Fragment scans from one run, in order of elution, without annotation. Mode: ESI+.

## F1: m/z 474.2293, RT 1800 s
strong (>30%): 348.960
medium (5-30%): 133.167 207.781 221.264 229.801 265.210 341.392 385.367 459.410 465.330

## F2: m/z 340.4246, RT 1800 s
strong (>30%): 133.088 177.146 243.298
medium (5-30%): 155.154 177.814 265.207 287.272 296.352 318.246 318.921

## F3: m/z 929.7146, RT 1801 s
strong (>30%): 265.202 309.353 339.412 353.396 383.232 397.333 441.246 679.530 841.726 885.621

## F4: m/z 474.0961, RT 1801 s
strong (>30%): 340.355 348.912
medium (5-30%): 177.206 199.193 221.150 243.259 295.807 459.390 465.306
weak (<5%): 341.390

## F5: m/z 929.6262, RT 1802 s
strong (>30%): 265.218 309.315 339.203 353.289 383.357 397.383 441.397 679.438 841.657 885.624

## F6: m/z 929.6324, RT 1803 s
strong (>30%): 221.150 265.213 309.261 339.334 353.284 383.206 441.297 679.594 841.590 885.635

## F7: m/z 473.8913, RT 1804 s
strong (>30%): 340.392 348.880
medium (5-30%): 177.215 199.152 221.276 243.263 251.768 295.872 376.797 465.521

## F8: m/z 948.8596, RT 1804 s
strong (>30%): 929.693 930.655
medium (5-30%): 931.638
weak (<5%): 265.257 309.271 339.338 353.307 383.377 679.463 932.720

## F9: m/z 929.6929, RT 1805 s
strong (>30%): 221.181 265.205 309.334 339.248 353.174 383.319 397.296 679.432 841.599 885.649

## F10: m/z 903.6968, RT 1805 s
strong (>30%): 221.140 265.293 309.335 313.255 357.362 397.392 441.381 679.498 859.664
medium (5-30%): 353.258

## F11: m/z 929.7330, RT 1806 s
strong (>30%): 309.180 339.406 353.305 383.267 397.445 485.471 621.616 679.433 841.631 885.831

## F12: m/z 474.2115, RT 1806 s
strong (>30%): 340.418 348.894
medium (5-30%): 133.048 177.068 199.189 221.260 251.756 265.248 287.230
weak (<5%): 376.901

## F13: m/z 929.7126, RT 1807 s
strong (>30%): 221.182 265.335 309.244 339.249 353.302 383.361 397.285 679.496 841.547 885.570

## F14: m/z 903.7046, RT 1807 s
strong (>30%): 309.298 313.263 353.409 357.331 397.225 441.308 529.229 679.531 815.659 859.699

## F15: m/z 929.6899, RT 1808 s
strong (>30%): 265.216 309.377 339.328 383.454 397.352 441.218 485.394 679.465 841.611 885.687

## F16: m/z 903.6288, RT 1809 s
strong (>30%): 265.209 309.241 313.360 353.262 357.168 397.255 441.265 679.533 815.735 859.589

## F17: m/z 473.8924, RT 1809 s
strong (>30%): 340.287 348.747
medium (5-30%): 199.231 221.206 243.247 265.316 340.960 459.484 465.415
weak (<5%): 339.320

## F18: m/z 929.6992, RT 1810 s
strong (>30%): 265.180 309.335 339.319 353.305 383.353 397.284 441.308 679.408 841.668 885.661

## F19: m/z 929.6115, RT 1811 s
strong (>30%): 265.124 309.199 353.362 383.445 397.284 441.391 679.610 841.685 885.658
medium (5-30%): 886.792

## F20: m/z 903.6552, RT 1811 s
strong (>30%): 265.257 313.368 353.361 357.267 441.338 485.362 529.357 679.554 815.670 859.480

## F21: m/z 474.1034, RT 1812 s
strong (>30%): 340.352 348.914
medium (5-30%): 133.141 177.196 229.775 243.213 251.811 340.998 459.337 465.365

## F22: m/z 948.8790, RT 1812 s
strong (>30%): 929.723 930.682
medium (5-30%): 931.650
weak (<5%): 265.276 309.275 339.334 353.170 383.273 679.485 932.625

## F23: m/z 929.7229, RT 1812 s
strong (>30%): 265.312 309.358 339.237 353.260 383.283 397.348 485.269 679.453 841.546 885.677

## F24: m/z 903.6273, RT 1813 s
strong (>30%): 265.201 309.195 353.262 357.321 397.383 441.288 679.422 815.743 859.598 860.643

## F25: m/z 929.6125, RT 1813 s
strong (>30%): 221.196 265.147 339.228 383.234 485.355 679.581 841.685 885.555
medium (5-30%): 397.290 797.650

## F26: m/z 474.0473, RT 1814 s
strong (>30%): 340.409 348.837
medium (5-30%): 177.161 199.144 221.226 243.287 251.749 273.832 459.371 465.523

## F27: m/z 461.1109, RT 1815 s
strong (>30%): 340.229 340.896 348.921 452.375
medium (5-30%): 133.056 243.233 251.801 313.252 319.944 453.018

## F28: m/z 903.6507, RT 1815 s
strong (>30%): 265.204 309.265 313.349 353.300 357.221 397.410 485.347 679.587 815.655 859.589

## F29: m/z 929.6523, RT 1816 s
strong (>30%): 265.269 309.219 339.303 353.204 383.348 397.388 441.416 679.491 680.473 885.719

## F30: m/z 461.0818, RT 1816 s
strong (>30%): 340.241 340.927 348.925 452.514
medium (5-30%): 133.141 199.183 221.276 243.254 251.766 341.921

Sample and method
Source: Natrarchaeobius haloalkaliphilus
Instrument: LTQ XL
Material: archaeal biomass lipid extract
Setting: hypersaline lake isolate
Project: Lipidome of archaea From Hypersaline Lakes2
Accession: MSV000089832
